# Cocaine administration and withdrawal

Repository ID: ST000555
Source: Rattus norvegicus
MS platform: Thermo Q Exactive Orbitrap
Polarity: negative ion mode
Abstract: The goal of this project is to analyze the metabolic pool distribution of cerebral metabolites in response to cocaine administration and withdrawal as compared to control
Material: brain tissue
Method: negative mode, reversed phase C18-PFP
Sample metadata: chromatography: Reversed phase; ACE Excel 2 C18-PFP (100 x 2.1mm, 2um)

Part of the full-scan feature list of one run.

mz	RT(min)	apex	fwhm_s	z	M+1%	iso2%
159.0	5.00	6.7e3	3	-	-	-
926.7	5.00	6.4e3	4	-	-	-
965.8	5.00	6.3e3	4	-	-	-
458.3	5.00	5.3e3	5	-	-	-
539.0	5.01	2.0e4	2	-	-	-
513.1	5.01	1.6e4	3	-	-	-
700.2	5.01	8.6e3	3	-	-	-
928.0	5.01	6.2e3	3	-	-	-
902.6	5.01	6.0e3	6	-	-	-
611.2	5.01	5.6e3	3	-	-	-
236.3	5.01	5.4e3	3	-	-	-
239.2	5.02	3.1e4	2	1	23	-
943.4	5.02	3.0e4	1	1	61	25
292.1	5.02	2.7e4	2	-	-	-
257.2	5.02	2.6e4	2	-	-	-
453.1	5.02	2.5e4	2	1	36	-
596.9	5.02	2.1e4	2	-	-	-
903.5	5.02	1.9e4	2	-	-	-
429.3	5.02	1.8e4	2	-	-	-
574.9	5.02	1.7e4	2	1	36	-
859.6	5.02	1.5e4	3	-	-	-
556.7	5.02	1.3e4	2	-	-	-
552.9	5.02	1.2e4	2	-	-	-
217.2	5.02	1.2e4	2	-	-	-
965.2	5.02	9.0e3	7	1	70	-
428.4	5.02	7.4e3	7	-	-	-
538.4	5.02	6.9e3	6	-	-	-
978.5	5.02	6.6e3	3	-	-	-
506.2	5.02	6.4e3	7	-	-	-
917.1	5.02	5.5e3	3	-	-	-
211.2	5.02	3.7e4	2	1	22	-
447.2	5.02	3.2e4	2	1	28	-
619.0	5.02	1.7e4	3	-	-	-
990.9	5.02	9.6e3	4	-	-	-
215.2	5.02	8.3e3	2	-	-	-
372.7	5.02	7.9e3	3	-	-	-
702.8	5.02	6.9e3	3	1	63	-
877.5	5.02	5.8e3	6	-	-	-
900.5	5.02	5.7e3	6	-	-	-
702.0	5.02	5.4e3	4	-	-	-
478.5	5.02	5.4e3	7	-	-	-
285.1	5.03	3.0e4	2	-	-	-
299.0	5.03	2.8e4	2	1	28	-
995.8	5.03	1.2e4	3	-	-	-
531.1	5.03	1.2e4	3	-	-	-
511.3	5.03	8.1e3	4	-	-	-
258.2	5.03	8.1e3	4	-	-	-
342.3	5.03	8.0e3	4	-	-	-
933.0	5.03	7.5e3	3	-	-	-
653.5	5.03	7.3e3	5	-	-	-
151.1	5.03	7.1e3	3	-	-	-
532.3	5.03	6.9e3	3	-	-	-
438.6	5.03	6.4e3	4	-	-	-
330.3	5.03	6.1e3	5	-	-	-
472.3	5.03	6.0e3	7	-	-	-
272.9	5.03	5.6e3	3	-	-	-
235.2	5.04	3.2e4	3	-	-	-
449.2	5.04	2.4e4	2	1	33	-
195.0	5.04	2.2e4	2	-	-	-
341.3	5.04	1.8e4	2	-	-	-
228.5	5.04	1.5e4	4	-	-	-
540.1	5.04	7.9e3	5	-	-	-
953.1	5.04	6.3e3	4	-	-	-
999.2	5.04	6.1e3	3	-	-	-
995.4	5.04	6.1e3	9	1	94	-
509.2	5.04	5.8e3	8	-	-	-
602.2	5.04	5.3e3	3	-	-	-
914.2	5.04	1.8e4	4	-	-	-
335.1	5.04	1.2e4	6	-	-	-
417.2	5.04	1.2e4	3	-	-	-
326.5	5.04	1.1e4	1	-	-	-
640.6	5.04	9.5e3	3	-	-	-
487.0	5.04	8.8e3	3	-	-	-
418.4	5.04	7.6e3	6	-	-	-
890.5	5.04	7.6e3	4	-	-	-
308.6	5.04	7.3e3	2	-	-	-
637.1	5.04	7.1e3	2	-	-	-
971.3	5.04	7.0e3	5	-	-	-
537.4	5.04	6.3e3	4	-	-	-
365.2	5.04	5.5e3	6	-	-	-
432.3	5.05	9.4e3	2	-	-	-
482.3	5.05	5.6e3	6	-	-	-
230.2	5.06	2.0e4	2	-	-	-
353.2	5.06	1.4e4	6	-	-	-
358.1	5.06	8.6e3	2	-	-	-
377.7	5.06	7.4e3	2	-	-	-
601.4	5.06	6.6e3	4	-	-	-
471.2	5.06	6.6e3	2	-	-	-
231.2	5.06	6.2e3	5	-	-	-
436.4	5.06	6.1e3	3	-	-	-
505.4	5.06	6.0e3	1	-	-	-
206.3	5.07	1.3e4	2	-	-	-
266.4	5.07	1.1e4	6	-	-	-
692.2	5.07	8.3e3	4	-	-	-
477.1	5.07	8.1e3	4	-	-	-
579.1	5.07	8.0e3	2	-	-	-
678.4	5.07	7.7e3	3	-	-	-
749.0	5.07	7.1e3	2	-	-	-
980.6	5.07	7.0e3	5	-	-	-
488.0	5.07	6.9e3	3	-	-	-
